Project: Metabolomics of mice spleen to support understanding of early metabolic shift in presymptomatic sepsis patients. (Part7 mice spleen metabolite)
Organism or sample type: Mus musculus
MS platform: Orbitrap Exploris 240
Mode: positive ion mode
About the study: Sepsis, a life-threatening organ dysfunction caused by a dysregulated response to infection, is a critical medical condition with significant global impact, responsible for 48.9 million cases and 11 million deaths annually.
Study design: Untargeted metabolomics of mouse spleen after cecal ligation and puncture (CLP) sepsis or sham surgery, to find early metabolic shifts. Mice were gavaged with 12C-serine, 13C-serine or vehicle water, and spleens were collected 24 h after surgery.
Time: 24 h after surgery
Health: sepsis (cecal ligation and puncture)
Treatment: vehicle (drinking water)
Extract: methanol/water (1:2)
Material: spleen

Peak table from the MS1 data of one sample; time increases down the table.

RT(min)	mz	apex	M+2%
7.07	918.665	2.3e5	-
7.08	489.315	8.9e5	-
7.08	443.323	8.7e5	-
7.08	766.057	7.4e5	-
7.08	919.066	5.9e5	-
7.08	918.866	5.3e5	-
7.08	919.467	4.5e5	-
7.08	704.973	3.4e5	-
7.08	851.360	2.8e5	-
7.08	772.604	2.7e5	-
7.10	769.152	1.5e6	17
7.10	769.243	1.4e6	18
7.10	845.966	1.3e6	-
7.10	846.067	1.2e6	-
7.10	846.167	1.2e6	16
7.10	769.061	1.2e6	-
7.10	769.334	1.2e6	-
7.10	770.517	1.2e6	-
7.10	768.970	1.0e6	-
7.10	845.866	1.0e6	-
7.10	770.608	1.0e6	-
7.10	770.336	9.9e5	-
7.10	769.425	7.8e5	-
7.10	770.699	7.6e5	-
7.10	770.791	7.5e5	-
7.10	706.391	6.9e5	-
7.10	845.766	6.9e5	-
7.10	484.313	6.8e5	-
7.10	769.516	6.5e5	-
7.10	939.850	5.5e5	-
7.10	847.369	5.5e5	-
7.10	847.268	5.4e5	-
7.10	806.167	5.2e5	-
7.10	769.608	5.1e5	-
7.10	706.475	5.0e5	-
7.10	358.270	4.8e5	-
7.10	506.295	4.8e5	-
7.10	706.225	4.3e5	-
7.10	706.307	4.3e5	-
7.10	768.879	4.3e5	-
7.10	705.224	4.2e5	-
7.10	846.467	3.9e5	-
7.10	939.739	3.8e5	-
7.10	770.971	3.6e5	-
7.10	770.881	3.6e5	-
7.10	805.917	3.0e5	-
7.10	940.184	2.9e5	-
7.10	297.158	2.6e5	-
7.10	84.960	2.5e5	-
7.10	774.330	2.3e5	-
7.11	281.184	2.3e6	-
7.11	770.426	1.2e6	22
7.11	511.328	8.4e5	-
7.11	88.022	7.4e5	-
7.11	600.280	6.2e5	-
7.11	578.298	6.0e5	-
7.11	705.140	5.8e5	-
7.11	939.961	5.8e5	-
7.11	847.467	5.6e5	-
7.11	806.418	4.9e5	-
7.11	847.669	4.7e5	-
7.11	721.758	4.4e5	-
7.11	847.569	4.4e5	-
7.11	705.057	3.5e5	-
7.11	263.149	3.5e5	-
7.11	845.667	3.4e5	-
7.11	245.138	3.3e5	-
7.11	846.568	2.9e5	-
7.12	241.204	2.3e6	-
7.12	228.232	4.7e5	-
7.13	344.254	2.4e6	-
7.13	682.356	1.2e6	-
7.13	682.557	9.7e5	-
7.13	366.236	8.5e5	-
7.13	533.341	7.8e5	-
7.13	184.133	2.3e5	-
7.13	306.155	2.3e5	-
7.14	852.693	2.6e6	-
7.14	159.065	2.4e6	-
7.14	852.442	1.6e6	-
7.14	627.688	1.1e6	-
7.14	219.138	8.2e5	-
7.14	682.757	5.8e5	-
7.14	280.238	5.1e5	-
7.14	682.155	4.5e5	-
7.14	475.292	3.1e5	-
7.14	815.220	2.6e5	-
7.15	922.271	1.6e6	-
7.15	229.227	1.0e6	-
7.15	552.842	8.7e5	-
7.15	555.354	7.9e5	-
7.15	780.441	7.7e5	-
7.15	366.176	6.5e5	-
7.15	373.090	6.0e5	-
7.15	335.134	5.7e5	-
7.15	229.143	5.0e5	-
7.15	780.191	4.4e5	-
7.15	301.162	3.9e5	-
7.15	659.382	3.1e5	-
7.15	269.136	2.6e5	-
7.16	768.226	2.0e6	-
7.16	922.070	1.8e6	-
7.16	921.869	1.8e6	-
7.16	332.197	1.6e6	-
7.16	921.669	1.5e6	-
7.16	768.058	8.7e5	-
7.16	577.367	8.0e5	-
7.16	904.463	6.4e5	-
7.16	753.887	6.4e5	-
7.16	922.470	6.3e5	-
7.16	921.468	5.8e5	-
7.16	374.229	5.3e5	-
7.16	753.720	4.8e5	-
7.16	904.263	4.7e5	-
7.16	904.665	4.4e5	-
7.16	107.085	4.3e5	-
7.16	241.141	3.9e5	-
7.16	354.179	3.8e5	-
7.16	173.117	3.6e5	-
7.16	845.449	3.4e5	-
7.16	904.863	3.1e5	-
7.16	845.198	3.0e5	-
7.16	780.067	2.7e5	-
7.16	794.698	2.7e5	-
7.16	186.149	2.5e5	-
7.17	536.342	9.2e5	-
7.17	614.838	8.0e5	-
7.17	151.112	4.9e5	-
7.17	223.130	4.9e5	-
7.17	321.131	3.5e5	-
7.18	599.380	5.0e5	-
7.18	378.239	4.4e5	-
7.18	973.498	4.1e5	-
7.18	811.249	3.9e5	-
7.18	830.456	3.8e5	-
7.18	973.297	3.7e5	-
7.18	811.081	3.3e5	-
7.18	830.559	3.3e5	-
7.18	695.643	3.1e5	-
7.18	695.501	3.0e5	-
7.18	830.357	2.9e5	-
7.18	695.787	2.5e5	-
7.18	163.075	2.5e5	-
7.18	973.098	2.4e5	-
7.18	973.697	2.4e5	-
7.19	805.933	8.9e5	-
7.19	805.682	8.5e5	-
7.19	805.430	5.1e5	-
7.19	621.393	4.2e5	-
7.19	644.948	2.7e5	-
7.21	644.747	4.6e5	-
7.21	643.406	3.6e5	-
7.21	228.150	3.3e5	-
7.22	472.302	7.3e5	-
7.22	273.167	6.5e5	-
7.22	782.422	5.1e5	-
7.22	117.091	3.6e5	-
7.22	207.159	3.0e5	-
7.23	331.142	9.6e5	-
7.23	665.420	3.1e5	-
7.23	233.115	3.1e5	-
7.24	177.112	1.2e6	-
7.24	103.039	1.2e6	-
7.24	327.170	1.0e6	-
7.24	121.049	5.4e5	-
7.24	101.060	4.1e5	-
7.24	809.915	4.0e5	-
7.24	637.429	2.7e5	-
7.25	155.047	1.5e6	-
7.25	332.197	1.5e6	-
7.25	199.094	7.9e5	-
7.25	354.179	6.8e5	-
7.25	127.015	6.0e5	-
7.25	366.181	3.7e5	-
7.25	98.984	3.1e5	-
7.25	709.447	2.5e5	-
7.27	88.022	1.1e6	-
7.27	179.107	1.1e6	-
7.27	181.071	3.7e5	-
7.27	163.061	3.6e5	-
7.27	189.037	3.4e5	-
7.27	133.065	3.1e5	-
7.27	193.122	2.6e5	-
7.28	651.872	1.1e6	-
7.28	211.094	1.1e6	-
7.28	151.112	9.2e5	-
7.28	223.130	6.5e5	-
7.28	189.112	6.4e5	-
7.28	133.101	5.9e5	-
7.28	202.144	5.5e5	-
7.28	203.128	5.4e5	-
7.28	171.102	5.2e5	-
7.28	93.070	5.0e5	-
7.28	123.117	4.3e5	-
7.28	183.102	4.3e5	-
7.28	142.123	2.9e5	-
7.29	231.207	2.2e6	-
7.29	225.043	6.9e5	-
7.29	842.251	6.7e5	-
7.29	834.439	4.8e5	-
7.29	725.379	4.7e5	-
7.29	834.691	4.5e5	-
7.29	667.954	3.1e5	-
7.30	367.238	2.2e6	-
7.30	842.052	6.9e5	-
7.30	204.105	5.9e5	-
7.30	289.122	4.8e5	-
7.30	163.977	2.4e5	-
7.32	195.138	4.4e5	-
7.33	101.096	1.8e6	-
7.33	172.133	1.6e6	-
7.33	227.125	1.5e6	-
7.33	185.115	1.0e6	-
7.33	155.107	8.1e5	-
7.33	83.086	5.9e5	-
7.33	195.099	5.6e5	-
7.33	109.101	3.9e5	-
7.33	88.076	3.9e5	-
7.33	173.117	3.9e5	-
7.33	154.123	2.9e5	-
7.33	187.133	2.7e5	-
7.34	213.160	9.7e5	-
7.34	213.149	2.8e5	-
7.36	198.149	9.8e5	-
7.37	651.367	1.8e6	-
7.37	780.200	1.6e6	-
7.37	780.401	1.1e6	-
7.37	779.999	9.9e5	-
7.37	779.798	5.7e5	-
7.37	974.749	4.7e5	-
7.38	255.207	2.5e6	-
7.38	89.071	1.7e6	-
7.38	177.127	8.1e5	-
7.38	186.149	5.7e5	-
7.39	222.146	1.9e6	-
7.39	207.159	1.3e6	-
7.39	183.138	1.2e6	-
7.39	201.148	6.0e5	-
7.39	151.096	5.8e5	-
7.39	304.894	2.6e5	-
7.40	261.127	2.2e6	-
7.40	95.085	9.8e5	-
7.40	371.241	3.3e5	-
7.42	769.804	6.7e5	-
7.43	828.267	2.0e6	-
7.43	739.597	2.0e6	-
7.43	767.100	1.8e6	-
7.43	739.633	1.7e6	-
7.43	828.506	1.4e6	-
7.43	862.903	1.3e6	-
7.43	768.913	1.3e6	-
7.43	865.023	9.7e5	-
7.43	900.202	9.5e5	-
7.43	941.026	9.2e5	-
7.43	767.802	8.5e5	-
7.44	828.227	2.6e6	-
7.44	828.186	2.5e6	-
7.44	766.877	2.5e6	-
7.44	767.138	2.4e6	-
7.44	796.296	2.3e6	-
7.44	739.705	2.2e6	-
7.44	862.945	2.1e6	-
7.44	796.642	2.1e6	-
7.44	350.181	1.9e6	-
7.44	769.099	1.8e6	-
7.44	798.528	1.8e6	-
7.44	828.428	1.8e6	-
7.44	900.246	1.6e6	-
7.44	766.842	1.5e6	-
7.44	739.775	1.5e6	-
7.44	796.681	1.5e6	-
7.44	355.137	1.4e6	-
7.44	767.286	1.3e6	-
7.44	941.076	1.3e6	-
7.44	828.066	1.3e6	-
7.44	828.546	1.3e6	-
7.44	862.653	1.2e6	-
7.44	797.257	1.2e6	-
7.44	767.731	1.1e6	-
7.44	798.413	1.0e6	-
7.44	769.060	9.8e5	-
7.44	766.803	9.5e5	-
7.44	798.250	8.9e5	-
7.44	795.636	7.9e5	-
7.44	739.847	7.9e5	-
7.44	830.422	7.0e5	-
7.44	863.065	5.7e5	-
7.44	767.435	5.3e5	-
7.45	796.333	2.0e6	-
7.45	862.819	2.0e6	-
7.45	202.078	1.8e6	-
7.45	739.883	1.3e6	-
7.45	739.561	1.2e6	-
7.45	832.996	1.2e6	-
7.45	900.331	1.1e6	-
7.45	796.254	1.1e6	-
7.45	828.587	9.7e5	-
7.45	815.377	8.5e5	-
7.45	830.541	5.3e5	-
7.45	203.086	5.0e5	-
7.46	814.689	2.4e6	-
7.46	814.941	2.2e6	-
7.46	652.154	2.1e6	-
7.46	651.954	2.0e6	-
7.46	652.355	2.0e6	-
7.46	651.753	9.9e5	-
7.47	807.446	2.1e6	-
7.47	566.113	1.9e6	-
7.47	565.711	1.8e6	-
7.48	309.227	1.4e6	-
7.48	170.118	3.1e5	-
7.49	771.238	2.5e6	-
7.49	642.531	2.4e6	-
7.49	643.033	1.6e6	-
7.49	770.635	1.4e6	-
7.49	642.364	1.4e6	-
7.49	167.107	4.8e5	-
7.49	195.138	3.3e5	-
7.50	563.510	1.9e6	-
7.50	771.437	1.5e6	-
7.50	717.114	9.8e5	-
7.50	563.711	9.3e5	-
7.50	717.364	8.9e5	-
7.51	562.908	2.1e6	-
7.51	965.744	2.0e6	-
7.51	965.493	1.7e6	-
7.51	709.129	9.5e5	-
7.51	856.468	5.3e5	-
7.51	944.840	4.5e5	-
7.51	945.508	4.4e5	-
7.53	155.107	6.4e5	-
7.53	293.196	4.5e5	-
7.53	101.060	2.6e5	-
7.55	88.022	6.1e5	-
7.55	795.413	4.2e5	-
7.56	212.164	1.3e6	-
7.57	236.072	1.9e6	-
7.57	158.027	1.9e6	-
7.58	197.151	7.8e5	-
7.58	109.065	5.2e5	-
7.58	83.085	4.5e5	-
7.58	392.233	4.4e5	-
7.58	151.112	4.3e5	-
7.59	287.149	2.0e6	-
7.59	214.180	1.8e6	-
7.59	347.170	1.1e6	-
7.59	268.188	8.4e5	-
7.59	236.162	7.4e5	-
7.59	891.488	3.2e5	-
7.60	247.130	8.5e5	-
7.60	227.127	3.2e5	-
7.60	179.143	2.5e5	-
7.61	207.138	1.8e6	-
7.62	203.128	1.1e6	-
7.62	669.369	1.0e6	-
7.62	461.291	7.3e5	-
7.62	216.196	7.3e5	-
7.62	669.119	6.8e5	-
7.62	439.278	5.9e5	-
7.62	225.110	4.4e5	-
7.62	238.178	4.1e5	-
7.62	213.149	2.8e5	-
7.62	685.714	2.5e5	-
7.64	181.122	9.8e5	-
7.64	483.304	8.1e5	-
7.64	505.317	8.0e5	-
7.65	570.423	2.3e6	-
7.65	527.330	7.9e5	-
7.65	549.343	6.5e5	-
7.65	628.603	6.4e5	-
7.65	571.357	4.4e5	-
7.66	683.378	2.3e6	-
7.66	683.545	2.2e6	-
7.66	820.052	1.8e6	-
7.66	820.253	1.6e6	-
7.66	819.852	1.4e6	-
7.66	205.143	1.3e6	-
7.66	381.254	1.2e6	-
7.66	820.452	1.1e6	-
7.66	683.211	7.9e5	-
7.66	819.650	6.8e5	-
7.66	593.370	3.9e5	-
7.66	223.132	3.1e5	-
7.66	271.190	2.7e5	-
7.67	257.222	1.2e6	-
7.67	241.141	6.8e5	-
7.67	186.149	6.4e5	-
7.67	144.138	6.3e5	-
7.67	187.133	4.1e5	-
7.67	201.148	3.0e5	-
7.67	169.122	2.8e5	-
7.67	137.096	2.8e5	-
7.67	209.115	2.7e5	-
7.67	311.183	2.4e5	-
7.68	332.161	2.3e6	-
7.68	315.134	7.3e5	-
7.68	337.116	6.2e5	-
7.68	367.269	4.6e5	-
7.68	256.191	2.4e5	-
7.68	536.406	2.3e5	-
